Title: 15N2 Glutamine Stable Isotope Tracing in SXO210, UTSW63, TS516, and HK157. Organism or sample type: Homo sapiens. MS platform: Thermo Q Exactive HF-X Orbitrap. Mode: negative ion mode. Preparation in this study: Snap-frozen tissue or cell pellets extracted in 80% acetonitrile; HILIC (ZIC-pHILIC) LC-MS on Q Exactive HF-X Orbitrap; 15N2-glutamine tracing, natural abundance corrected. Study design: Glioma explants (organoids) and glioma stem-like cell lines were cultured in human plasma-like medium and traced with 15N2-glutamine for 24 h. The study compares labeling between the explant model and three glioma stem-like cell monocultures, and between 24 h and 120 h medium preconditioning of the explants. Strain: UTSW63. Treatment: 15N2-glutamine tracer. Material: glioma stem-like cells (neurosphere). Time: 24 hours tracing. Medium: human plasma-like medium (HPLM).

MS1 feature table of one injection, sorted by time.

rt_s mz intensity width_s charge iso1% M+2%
723 115.920 4.7e4 64 - - -
725 192.911 7.0e5 41 - - -
725 273.883 5.3e5 44 - - -
725 350.860 4.0e5 32 1 24 -
725 196.904 2.4e5 26 - - -
725 194.955 1.9e5 8 - - -
725 194.901 1.0e5 28 - - -
725 224.842 7.3e4 40 - - -
725 202.026 4.3e4 40 - - -
725 130.087 3.8e4 123 - - -
726 134.894 4.9e5 26 - - -
726 196.902 2.6e5 33 - - -
726 116.951 2.1e5 22 1 13 -
726 99.926 1.4e5 18 - - -
726 358.946 3.3e4 26 - - -
727 194.856 1.7e5 14 - - -
727 116.926 9.4e4 25 - - -
727 220.913 5.0e4 16 - - -
727 119.059 4.9e4 21 - - -
727 141.048 4.7e4 34 - - -
727 133.004 4.5e4 33 - - -
727 116.921 4.5e4 18 - - -
727 116.935 3.9e4 20 - - -
727 168.949 3.7e4 28 - - -
727 198.931 3.5e4 21 - - -
727 194.890 3.4e4 28 - - -
727 400.867 3.2e4 28 - - -
728 178.903 3.5e4 18 - - -
728 194.920 3.3e4 34 - - -
729 316.890 7.1e4 19 - - -
729 216.853 7.0e4 21 - - -
729 193.026 3.9e4 60 - - -
729 275.880 3.4e4 32 - - -
729 193.911 3.3e4 22 - - -
730 138.910 7.0e4 18 - - -
730 236.992 3.9e4 37 - - -
730 194.921 3.3e4 37 - - -
732 114.934 5.6e5 32 - - -
732 136.891 1.6e5 23 - - -
732 118.932 7.6e4 32 - - -
732 197.910 3.8e4 11 - - -
733 118.927 3.2e5 30 - - -
733 236.887 6.6e4 21 - - -
733 135.894 5.3e4 20 - - -
733 298.931 4.5e4 15 - - -
733 410.987 3.9e4 119 - - -
734 166.054 2.6e5 151 - - -
734 194.957 1.7e5 29 - - -
734 274.880 1.6e5 44 - - -
734 278.981 1.5e5 30 - - -
734 270.888 1.5e5 39 - - -
734 195.910 5.9e4 33 - - -
734 197.903 5.4e4 36 - - -
734 274.887 4.5e4 53 - - -
735 194.854 1.5e5 37 - - -
735 139.938 3.3e4 39 - - -
736 142.996 6.9e4 32 - - -
736 269.212 4.3e4 11 - - -
736 80.012 3.7e4 32 - - -
737 392.863 4.1e4 22 - - -
737 239.077 3.9e4 7 - - -
737 127.001 3.2e4 28 - - -
739 352.857 4.0e4 41 - - -
739 282.957 3.4e4 50 - - -
741 87.047 3.9e4 40 - - -
741 194.914 3.3e4 25 - - -
742 96.977 4.6e4 16 - - -
742 132.982 4.1e4 90 - - -
742 237.124 4.1e4 37 - - -
744 72.009 3.2e4 30 - - -
744 374.920 3.2e4 41 - - -
746 99.006 5.7e5 11 - - -
746 126.002 3.5e4 13 - - -
746 318.864 3.2e4 20 - - -
747 112.937 1.2e5 8 - - -
747 134.047 8.4e4 243 - - -
747 239.077 3.8e4 48 - - -
747 155.038 3.2e4 21 - - -
748 203.021 2.9e5 92 - - -
748 137.035 3.6e4 7 - - -
750 140.986 6.1e4 46 - - -
750 534.887 4.7e4 25 - - -
750 234.921 4.0e4 97 - - -
750 269.212 3.8e4 33 - - -
750 193.026 3.7e4 13 - - -
750 360.989 3.6e4 103 - - -
752 128.010 1.6e5 149 - - -
752 119.011 4.8e4 39 - - -
753 292.945 3.3e4 137 - - -
754 101.024 2.8e5 215 - - -
754 96.977 5.2e4 6 - - -
756 113.024 1.9e5 244 - - -
759 217.003 7.2e4 245 - - -
759 119.031 4.4e4 106 - - -
759 168.949 3.7e4 30 - - -
760 73.041 3.7e4 74 - - -
761 588.817 3.9e4 12 - - -
762 176.983 4.1e4 63 - - -
762 345.015 3.7e4 105 - - -
763 236.992 3.9e4 30 - - -
763 448.870 3.4e4 29 - - -
764 213.005 1.0e5 105 - - -
764 168.987 5.8e4 7 - - -
766 204.005 2.8e5 15 - - -
766 160.015 2.2e5 16 1 11 -
766 386.008 5.5e4 9 - - -
766 440.008 4.2e4 8 - - -
766 176.994 4.0e4 30 - - -
767 302.051 5.3e5 11 1 13 -
767 342.044 2.4e5 11 1 15 -
767 240.051 2.0e5 11 1 12 -
767 358.018 1.1e5 12 - - -
767 364.026 7.0e4 11 - - -
767 140.986 5.8e4 12 - - -
767 196.061 3.2e4 7 - - -
768 110.024 1.6e5 12 - - -
768 380.000 7.7e4 8 - - -
769 76.970 1.6e5 54 - - -
769 401.981 6.6e4 11 - - -
769 116.952 4.5e4 13 - - -
769 146.046 3.8e4 16 - - -
769 284.041 3.5e4 8 - - -
769 159.527 3.2e4 12 - - -
769 154.966 3.2e4 14 - - -
773 142.929 1.8e5 44 - - -
773 137.035 4.1e4 57 - - -
773 179.009 3.6e4 8 - - -
774 110.940 2.1e5 34 - - -
774 145.098 2.0e5 22 - - -
774 227.912 8.8e4 33 - - -
774 227.101 8.5e4 21 - - -
774 99.009 6.1e4 9 - - -
774 96.977 4.8e4 11 - - -
774 428.837 3.8e4 56 - - -
775 211.939 8.5e4 34 - - -
776 452.884 4.2e4 50 - - -
776 154.966 3.6e4 67 - - -
777 136.943 3.1e5 37 - - -
780 309.916 3.8e4 27 - - -
780 352.997 3.4e4 21 - - -
780 141.020 3.4e4 48 - - -
781 101.079 3.8e4 157 - - -
781 118.009 3.4e4 124 - - -
782 85.999 3.9e4 20 - - -
782 168.985 3.6e4 74 - - -
782 172.916 3.4e4 15 - - -
784 119.036 4.1e4 26 - - -
784 87.047 3.3e4 27 - - -
787 116.071 4.1e4 157 - - -
787 193.026 3.7e4 27 - - -
787 126.905 3.6e4 37 - - -
790 305.023 4.5e4 67 - - -
790 96.977 4.3e4 7 - - -
790 73.041 3.4e4 108 - - -
791 170.997 5.2e4 130 - - -
792 154.947 5.3e5 87 - - -
792 157.050 3.3e4 58 - - -
794 160.999 4.6e4 22 - - -
796 311.914 4.8e4 103 - - -
796 309.170 4.5e4 321 - - -
797 217.029 2.1e5 174 - - -
797 194.957 4.7e4 18 - - -
797 127.001 3.2e4 102 - - -
798 490.840 7.6e4 148 - - -
798 101.080 3.6e4 72 - - -
798 99.020 3.2e4 16 - - -
799 297.153 4.2e4 55 - - -
799 94.030 3.3e4 99 - - -
799 159.066 3.2e4 111 - - -
801 237.091 4.7e4 86 - - -
801 426.961 3.8e4 146 - - -
802 101.024 2.8e5 33 - - -
802 120.035 3.7e4 72 - - -
803 137.996 7.1e4 72 - - -
803 141.019 4.6e4 11 - - -
803 135.045 3.5e4 124 - - -
803 125.001 3.5e4 16 - - -
804 201.025 2.3e5 401 - - -
804 194.909 5.6e4 55 - - -
804 101.042 3.9e4 154 - - -
804 236.105 3.7e4 103 - - -
804 654.846 3.4e4 67 - - -
804 72.009 3.4e4 22 - - -
805 232.937 1.4e5 154 - - -
805 378.932 3.9e4 71 - - -
805 173.000 3.3e4 84 - - -
806 392.917 1.1e5 124 - - -
806 122.033 4.0e4 39 - - -
806 330.929 3.8e4 152 - - -
808 173.104 1.9e5 22 - - -
808 178.972 4.5e4 47 - - -
809 96.977 4.7e4 9 - - -
809 169.030 3.7e4 78 - - -
810 169.098 3.8e4 93 - - -
811 140.986 5.5e4 44 - - -
811 194.856 3.6e4 40 - - -
812 255.107 4.6e4 26 - - -
813 238.891 1.7e5 12 - - -
813 438.899 6.9e4 152 - - -
813 251.947 6.6e4 123 - - -
